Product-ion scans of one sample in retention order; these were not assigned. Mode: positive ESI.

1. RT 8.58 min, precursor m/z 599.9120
Mz = [227.1997,597.4544,292.2205,255.2351,195.1242,87.0414,494.3037,228.2010,403.2993,365.2448,175.1360,142.0824,506.3596,265.2753]
intensity = [100,11,9,9,8,8,8,7,6,6,6,6,6,5]

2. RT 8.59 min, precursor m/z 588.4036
Mz = [227.1987,585.9152,228.1997,87.0426,311.2940,117.0923,586.4336,558.0172,89.0603,245.1626,586.0603,568.4506,585.4437,199.1702]
intensity = [100,18,17,13,11,10,10,7,7,6,5,5,5,5]

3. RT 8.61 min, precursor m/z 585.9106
Mz = [227.1990,228.2024,585.9023,255.2348,200.1721,558.0286,95.0840,582.8971,133.0889,243.2239,109.0888,141.0934,583.8875,359.0865]
intensity = [100,32,31,21,12,10,9,9,8,8,7,7,6,6]

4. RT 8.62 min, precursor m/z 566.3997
Mz = [227.1987,309.3280,282.2811,177.1143,99.0804,310.3305,108.0848,133.0949,89.0592,311.3093,228.2069,87.0439,233.0669,184.1216]
intensity = [100,13,11,8,7,5,5,5,5,5,4,4,4,4]

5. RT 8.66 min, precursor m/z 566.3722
Mz = [566.3701,227.1994,228.2065,282.2757,564.3987,311.2730,157.1158,310.3159,264.2649,199.1711,309.3266,93.0711,563.3290,184.1693]
intensity = [100,40,11,8,8,8,6,5,5,5,5,5,5,4]

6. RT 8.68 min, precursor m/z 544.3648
Mz = [227.1997,544.3574,177.0945,244.9284,98.9166,542.3640,81.0302,175.1381,87.0421,131.0708,228.1949,526.4159,447.2862,199.1667]
intensity = [100,91,9,9,8,8,8,8,8,8,8,8,7,7]

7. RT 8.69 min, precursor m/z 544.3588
Mz = [227.1983,544.3615,117.0892,542.5397,255.2284,171.1462,542.3574,227.1601,285.3075,231.1379,254.2393,395.2229,131.0729,146.0630]
intensity = [100,93,24,20,14,14,13,12,11,10,10,10,9,9]

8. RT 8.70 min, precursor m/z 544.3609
Mz = [544.3627,227.2078,541.4343,181.1641,541.8929,117.0887,101.0565,265.1653,377.3083,146.1107,123.1191,542.3798,186.1209,201.1774]
intensity = [100,9,6,6,6,6,5,5,5,5,4,4,4,4]

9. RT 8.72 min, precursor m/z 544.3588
Mz = [544.3602,288.9967,523.4690,261.1988,103.0412,83.0835,171.1322,243.1167,284.2619,303.3126,542.4519,199.1700,542.2468,243.1907]
intensity = [100,15,15,14,14,11,11,11,11,11,11,10,10,9]

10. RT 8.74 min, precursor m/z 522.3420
Mz = [522.3451,227.1985,283.2612,228.2018,514.0564,299.0666,200.1135,264.2690,271.2814,89.0571,147.1190,159.1174,409.3117,505.1638]
intensity = [100,26,17,15,11,11,10,10,10,10,10,10,9,9]

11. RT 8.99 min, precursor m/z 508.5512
Mz = [508.5457,94.9642,459.0233,505.3066,240.2717,241.2218,490.4571,494.4672,177.9807,273.2281,108.0844,99.0776,224.2332,466.3914]
intensity = [100,5,4,3,3,3,3,3,3,3,3,3,2,2]

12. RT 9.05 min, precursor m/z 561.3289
Mz = [310.3091,282.2778,559.3866,327.3360,309.3220,299.2994,561.3255,283.2804,281.3039,311.3099,124.0874,515.3192,282.3159,123.1212]
intensity = [100,94,25,17,16,16,15,13,9,8,6,6,5,4]

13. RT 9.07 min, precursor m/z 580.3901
Mz = [580.3868,255.2288,227.1989,117.0910,324.2848,311.2948,578.4919,296.2583,250.8588,215.1471,273.1894,467.3159,187.1528,577.4092]
intensity = [100,27,23,20,18,17,16,13,12,12,9,9,9,9]

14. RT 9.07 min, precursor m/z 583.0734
Mz = [580.3878,580.8882,581.4013,255.2290,227.2016,291.2196,296.2563,302.2137,256.2380,310.3119,581.2491,563.3383,282.2755,186.1234]
intensity = [100,79,44,38,31,28,20,18,17,17,16,15,14,13]

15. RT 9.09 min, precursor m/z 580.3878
Mz = [580.3854,227.1985,228.2021,282.2807,255.2209,175.1326,310.3046,577.4827,256.2326,117.0887,87.0430,563.3750,324.2886,229.2091]
intensity = [100,33,31,30,26,25,23,23,20,16,15,14,14,13]

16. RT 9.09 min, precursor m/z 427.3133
Mz = [165.0916,217.1257,149.0930,206.1239,232.1366,271.1536,247.1581,199.1649,349.3423,383.3619,411.3136,273.2491,167.0466]
intensity = [100,76,64,30,25,25,24,23,22,20,20,19,18]

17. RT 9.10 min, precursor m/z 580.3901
Mz = [580.3860,117.0926,197.9485,578.4086,282.2789,175.1304,283.2688,227.1933,280.2676,81.0312,327.3371,87.0433,233.1706,244.1608]
intensity = [100,32,19,18,18,17,15,12,11,10,10,10,9,9]

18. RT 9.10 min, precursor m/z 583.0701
Mz = [580.8904,580.3860,581.3865,81.0314,117.0893,580.4637,244.1622,580.2689,297.2835,327.0719,559.8771,535.5458,580.5508,579.5441]
intensity = [100,82,42,41,31,19,19,18,17,16,16,15,15,14]

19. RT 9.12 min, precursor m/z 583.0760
Mz = [580.3854,580.8818,581.3962,302.2112,579.5402,283.2565,117.0897,280.2561,282.2825,296.2527,310.3131,175.1290,212.9141,580.5115]
intensity = [100,52,41,19,19,18,16,15,15,15,15,14,13,12]

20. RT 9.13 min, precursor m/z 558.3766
Mz = [558.3724,124.0887,556.4080,256.2344,261.1700,121.0979,89.0582,483.0346,87.0426,283.2614,189.1293,390.1825,216.1696,83.0835]
intensity = [100,73,69,44,44,38,37,37,36,36,35,34,32,31]

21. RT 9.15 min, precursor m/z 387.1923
Mz = [387.1958,385.2512,385.3456,341.1909,325.8581,207.0278,385.2875,111.1149,342.1996,367.0938,371.2224,331.2646,147.1133,239.1257]
intensity = [100,20,15,11,10,10,9,9,8,8,8,8,7,7]

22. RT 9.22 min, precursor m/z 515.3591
Mz = [515.3544,513.3362,283.2705,513.5098,132.0994,191.0788,291.2057,470.3622,201.1681,256.2597,427.2484,157.0805,414.4032,123.0794]
intensity = [100,17,11,8,7,6,6,6,5,5,5,5,5,5]

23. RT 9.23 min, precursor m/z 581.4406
Mz = [581.4432,579.5544,117.0897,255.2329,282.2793,577.9901,282.2485,545.3704,244.1689,148.1279,179.1307,400.2575,99.0817,185.1215]
intensity = [100,7,6,5,5,5,5,4,4,3,3,3,3,3]

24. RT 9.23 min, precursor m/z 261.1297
Mz = [261.1312,260.1690,261.0850,260.2729]
intensity = [100,18,7,7]

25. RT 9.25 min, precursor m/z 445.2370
Mz = [445.2393,443.3396,399.2415,223.0656,107.9672,177.1280,341.1831,203.1072,264.2352,442.4509,429.0884,443.0511,230.1081,345.2689]
intensity = [100,37,10,8,8,7,7,6,6,5,5,5,4,4]

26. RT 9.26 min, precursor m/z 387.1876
Mz = [385.2589,135.1208,352.3177,97.0980,385.3418,80.9328,342.1864,152.1192,377.8540,341.1922,367.3284]
intensity = [100,73,71,64,64,62,47,44,40,38,36]

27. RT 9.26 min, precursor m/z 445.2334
Mz = [445.2399,443.3364,165.0917,153.1138,92.0593,119.0864,175.1115,106.0771,186.0511,359.0291,185.1341,151.1108,195.1161,350.0076]
intensity = [100,63,12,9,8,7,7,6,6,6,6,5,5,5]

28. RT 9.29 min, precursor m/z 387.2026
Mz = [387.1975,385.2550,341.1908,385.2944,113.0950,217.1449,339.3557,87.0419,383.2858,109.0645,149.0919,149.1193,385.1763,225.0409]
intensity = [100,42,27,25,10,9,9,9,9,8,8,7,7,6]

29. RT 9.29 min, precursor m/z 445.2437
Mz = [445.2435,443.3355,353.2412,399.2352,395.8732,443.2213,290.3004,109.0992,133.0805,427.9237,443.1536,415.2126,278.9154,360.0863]
intensity = [100,74,14,11,9,9,9,8,8,8,7,7,6,6]

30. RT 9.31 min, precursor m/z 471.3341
Mz = [353.1943,95.0820,155.1819,271.1166,135.1151,215.1258,438.3474,183.0904,428.0890,469.2165,455.9307,469.2646]
intensity = [100,94,94,82,79,71,68,65,62,62,53,50]

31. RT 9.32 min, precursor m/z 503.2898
Mz = [503.2848,457.2754,501.3224,117.0865,330.9938,292.8329,437.2906,446.3976,500.3432,198.0840,131.0836,420.0979,501.3780,342.1899]
intensity = [100,9,8,7,7,7,6,6,5,5,5,5,4,4]

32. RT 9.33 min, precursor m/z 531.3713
Mz = [529.3347,227.2004,529.3678,284.2875,475.2344,364.9594,283.2618,485.3548,117.0951,290.8237,527.6815,513.2182,529.2122,214.0824]
intensity = [100,62,60,58,55,53,47,47,45,45,42,40,38,34]

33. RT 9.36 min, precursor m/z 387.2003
Mz = [387.1975,385.2673,385.3345,341.1969,168.0702,283.1458,225.0408,322.3206,205.0892]
intensity = [100,40,13,13,7,7,6,6,6]

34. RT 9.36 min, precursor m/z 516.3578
Mz = [516.3535,479.3053,98.9815,513.3295,411.2858,346.0355,514.4213,513.5049,106.8440,474.9123,513.4130,81.0685,350.0710,190.8974]
intensity = [100,34,33,23,22,19,17,16,14,14,14,13,13,13]

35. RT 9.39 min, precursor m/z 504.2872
Mz = [504.2855,457.2762,501.3261,357.2387,214.1577,502.3357,365.1685,456.2629,456.3021,415.3150,459.2918,250.0728,387.2606,247.1694]
intensity = [100,78,53,33,29,29,21,20,20,19,18,18,18,17]

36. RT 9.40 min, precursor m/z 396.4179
Mz = [396.4155,263.2983,227.2052,88.0752,354.9996,190.9046,177.1109,295.7850,379.2970,200.1992,351.2927,99.1177,172.1620,237.1253]
intensity = [100,11,10,10,7,7,7,6,6,6,6,6,5,5]

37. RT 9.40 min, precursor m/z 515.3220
Mz = [512.5105,283.2666,495.4934,513.3311,513.3706,513.2728,494.4914,160.1156,264.2754,203.1794,344.9815,133.1005,349.1753,501.0642]
intensity = [100,66,55,52,46,44,40,37,37,36,35,32,31,30]

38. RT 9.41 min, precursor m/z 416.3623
Mz = [416.3654,151.0748,119.0854,150.0668,135.0778,191.1052,152.0297,138.0663,166.0912,291.2215,205.1201,191.1752,152.0735,371.2215]
intensity = [100,83,22,17,12,11,10,8,8,8,7,6,6,6]

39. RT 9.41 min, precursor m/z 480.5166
Mz = [480.5175,465.3730,267.1795,147.1154,305.2064,466.1905,466.3945,256.2495,191.0818,440.3534,98.9809,329.1316,229.2270,228.2341]
intensity = [100,9,9,9,8,7,7,7,6,6,6,6,6,6]

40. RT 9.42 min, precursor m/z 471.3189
Mz = [265.1596,469.2886,133.0214,469.3368,177.1144,99.0645,397.0588,284.8135,285.1805,270.1650]
intensity = [100,78,75,73,70,65,60,50,50,47]

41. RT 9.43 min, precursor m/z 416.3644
Mz = [151.0737,416.3635,177.0909,152.0823,191.1057,205.1181,150.0647,137.1305,176.1562,204.1361,178.0958,298.1784,220.2092,113.0954]
intensity = [100,84,34,31,30,19,17,13,11,11,10,9,9,7]

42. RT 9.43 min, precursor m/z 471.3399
Mz = [469.2961,351.2077,353.1560,468.5554,158.0826,305.2322,433.9680,357.1375,409.9511,423.0600,427.2671,391.1696]
intensity = [100,74,65,65,63,58,58,54,51,47,47,37]

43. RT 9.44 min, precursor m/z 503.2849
Mz = [503.2791,501.3418,457.2718,501.2754,291.2197,215.2275,367.8917,501.5390,498.5501,307.1877,346.2804,478.8195,500.3357,191.9051]
intensity = [100,25,21,13,11,11,11,8,7,6,6,6,6,5]

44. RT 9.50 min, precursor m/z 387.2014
Mz = [387.1956,341.1859,385.2502,342.1829,126.1351,369.3270,339.3554,301.1588,117.0351,385.3462,101.0796,243.1205,265.2179,235.2084]
intensity = [100,31,18,11,10,9,7,6,6,6,5,5,5,4]

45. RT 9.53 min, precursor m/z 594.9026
Mz = [594.9066,310.3078,592.3666,592.4211,592.9191,311.3174,297.0815,591.3605,221.8311,593.3766,283.2631,591.8542,299.0845,591.9245]
intensity = [100,60,37,36,36,31,27,22,19,19,17,17,17,16]

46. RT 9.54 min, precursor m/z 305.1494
Mz = [303.2258,244.1655,177.1226]
intensity = [100,76,42]

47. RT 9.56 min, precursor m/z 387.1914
Mz = [385.2639,385.3012,341.1922,171.1174,369.9581,371.2079,123.1074,283.1497,313.1977,342.1982]
intensity = [100,50,36,23,23,23,22,20,20,18]

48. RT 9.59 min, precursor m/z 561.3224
Mz = [559.3809,561.3232,559.5194,310.3105,327.3364,282.2767,515.3226,544.5034,124.0855,171.1407,211.0339,185.1157,496.9854,536.5447]
intensity = [100,89,31,21,17,16,15,15,11,10,8,8,8,7]

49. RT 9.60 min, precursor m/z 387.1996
Mz = [387.1982,385.2531,341.1970,385.2024,369.2645,253.1768,385.3486,329.0003,385.2985,326.8137]
intensity = [100,39,20,12,6,6,6,6,5,4]

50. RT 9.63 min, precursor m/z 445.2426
Mz = [445.2386,443.3277,443.3019,399.2440,341.1969,400.2493,139.1502,443.0029,110.0353,179.1770,304.9925,425.1688,263.1681]
intensity = [100,36,31,11,9,8,8,7,6,6,6,6,6]

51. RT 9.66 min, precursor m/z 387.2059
Mz = [385.2808,385.2619,385.2252,341.1834,385.3451,304.3058,227.2020,342.1761,340.3583,214.1118,344.6924]
intensity = [100,99,70,66,63,34,29,29,26,21,20]

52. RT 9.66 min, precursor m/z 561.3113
Mz = [559.3787,310.3066,282.2771,124.0858,81.0303,559.5119,515.3109,309.3275,281.2965,546.5062,241.1975,123.0871,379.1287,559.7830]
intensity = [100,51,35,21,17,17,17,16,12,12,10,9,9,9]

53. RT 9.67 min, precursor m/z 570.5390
Mz = [570.5438,552.5400,284.2889,302.3047,266.2898,157.1224,553.5392,227.2000,535.5410,405.9827,264.2661,267.2842,554.5424,567.5673]
intensity = [100,63,30,27,24,19,18,18,17,16,16,15,15,14]

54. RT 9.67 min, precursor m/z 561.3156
Mz = [559.3848,561.3201,282.2753,559.5244,310.3138,546.5314,193.0462,309.2932,299.3237,396.2377,457.2813,306.2466,484.5176,117.0906]
intensity = [100,58,13,12,9,7,6,6,6,6,5,5,5,5]

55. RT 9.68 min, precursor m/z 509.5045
Mz = [509.5073,282.2766,254.2475,253.2596,271.2698,299.3079,281.2934,507.3329,283.2753,256.2634,227.1982,310.3035,507.4137,340.1728]
intensity = [100,36,31,18,15,14,11,11,10,9,7,6,6,6]

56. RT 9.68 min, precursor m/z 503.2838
Mz = [503.2827,457.2809,501.3449,501.7451,459.3071,235.1745,500.4804,499.3048,185.0423,435.9142,442.7946,133.0844,137.1351,458.2560]
intensity = [100,18,16,10,8,8,8,7,6,5,5,5,5,5]

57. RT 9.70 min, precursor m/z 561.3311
Mz = [561.3241,559.3779,310.3134,559.5283,282.2761,327.3369,515.3251,311.3196,546.5295,165.0904,277.9865,559.2307,332.1636,390.7572]
intensity = [100,81,20,17,17,12,10,8,7,6,6,6,6,6]

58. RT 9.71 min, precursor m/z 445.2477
Mz = [443.3292,443.2927,399.2374,402.2338,185.1249,281.3341,341.1880,394.9711,371.2269,199.0733,323.1494,190.9993,76.9303,165.0890]
intensity = [100,57,37,23,17,17,17,17,15,15,14,13,12,12]

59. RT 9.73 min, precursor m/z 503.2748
Mz = [501.3402,501.3111,457.2764,101.0750,460.9865,262.1683,204.8909,458.2900,488.4920,443.3012,463.3977]
intensity = [100,97,87,39,34,31,29,29,27,26,24]

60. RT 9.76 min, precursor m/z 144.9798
Mz = [121.9648,144.9832,131.9589,123.9609]
intensity = [100,56,25,6]

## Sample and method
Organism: Homo sapiens
Instrument: maXis impact HD
Material: stool (fecal swab)
Extract: 90% ethanol-water
Method: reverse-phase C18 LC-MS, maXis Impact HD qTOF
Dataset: American Gut Phase 1 - Metabolomics
